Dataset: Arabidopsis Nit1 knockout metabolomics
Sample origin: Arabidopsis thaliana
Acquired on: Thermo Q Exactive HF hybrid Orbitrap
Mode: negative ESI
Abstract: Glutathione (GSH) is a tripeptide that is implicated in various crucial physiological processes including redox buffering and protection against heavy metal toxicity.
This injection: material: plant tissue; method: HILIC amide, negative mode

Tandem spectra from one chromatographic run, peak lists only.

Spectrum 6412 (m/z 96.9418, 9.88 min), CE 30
79.9561: 100

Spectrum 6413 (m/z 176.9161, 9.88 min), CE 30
96.9589: 100
176.9158: 5

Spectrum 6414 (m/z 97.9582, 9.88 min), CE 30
80.9555: 6
80.9603: 1
97.9579: 100

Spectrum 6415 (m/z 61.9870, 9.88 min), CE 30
61.9870: 100

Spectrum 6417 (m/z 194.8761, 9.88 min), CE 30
96.9589: 100

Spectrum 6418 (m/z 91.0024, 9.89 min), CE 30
59.0218: 100
61.0080: 99
89.0550: 97

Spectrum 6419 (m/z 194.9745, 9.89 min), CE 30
96.9589: 100

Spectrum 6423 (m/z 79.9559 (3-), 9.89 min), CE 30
50.9872: 1
79.9561: 100
104.0705: 2
109.1004: 1
171.1154: 1
220.7897: 2
239.7427: 1

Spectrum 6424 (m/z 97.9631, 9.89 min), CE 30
80.9555: 100

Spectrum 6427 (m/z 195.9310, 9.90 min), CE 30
96.9589: 100
97.9579: 74

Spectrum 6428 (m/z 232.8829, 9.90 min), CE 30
96.9589: 100

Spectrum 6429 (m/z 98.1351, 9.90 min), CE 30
80.9555: 100
81.9519: 44

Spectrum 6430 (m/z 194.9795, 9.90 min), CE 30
96.9589: 100

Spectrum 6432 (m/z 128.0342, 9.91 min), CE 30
77.6063: 2
128.0343: 100

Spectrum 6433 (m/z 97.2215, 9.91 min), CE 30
79.9561: 100

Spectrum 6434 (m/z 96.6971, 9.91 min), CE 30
79.9561: 100

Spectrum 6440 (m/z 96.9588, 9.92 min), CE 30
78.9578: 1
79.9561: 6
96.9589: 100

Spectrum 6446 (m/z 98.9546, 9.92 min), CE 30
81.9519: 6
98.9548: 100

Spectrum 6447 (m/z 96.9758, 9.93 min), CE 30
78.9579: 10
79.9561: 100

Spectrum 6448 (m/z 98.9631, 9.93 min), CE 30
81.9519: 30
98.9629: 100

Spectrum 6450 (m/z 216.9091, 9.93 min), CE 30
96.9589: 100
216.9093: 5

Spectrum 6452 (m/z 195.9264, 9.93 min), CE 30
96.9589: 100
97.9579: 71
195.9264: 3

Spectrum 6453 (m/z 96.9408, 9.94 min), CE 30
78.9576: 16
79.9561: 100

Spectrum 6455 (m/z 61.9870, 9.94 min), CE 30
61.9870: 100

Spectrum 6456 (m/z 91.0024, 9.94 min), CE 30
51.0584: 74
56.2906: 81
58.0809: 80
75.6972: 90
76.1981: 100

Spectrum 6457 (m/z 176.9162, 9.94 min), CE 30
96.9589: 100
176.9159: 5

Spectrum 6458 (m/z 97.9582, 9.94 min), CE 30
63.8964: 1
80.9556: 6
97.9579: 100

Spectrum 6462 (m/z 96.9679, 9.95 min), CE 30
78.9578: 23
79.9561: 100

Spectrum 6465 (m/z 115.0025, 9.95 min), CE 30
71.0126: 100
79.0217: 8
79.9803: 7
102.9875: 69

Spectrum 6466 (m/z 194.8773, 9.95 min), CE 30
96.9589: 100
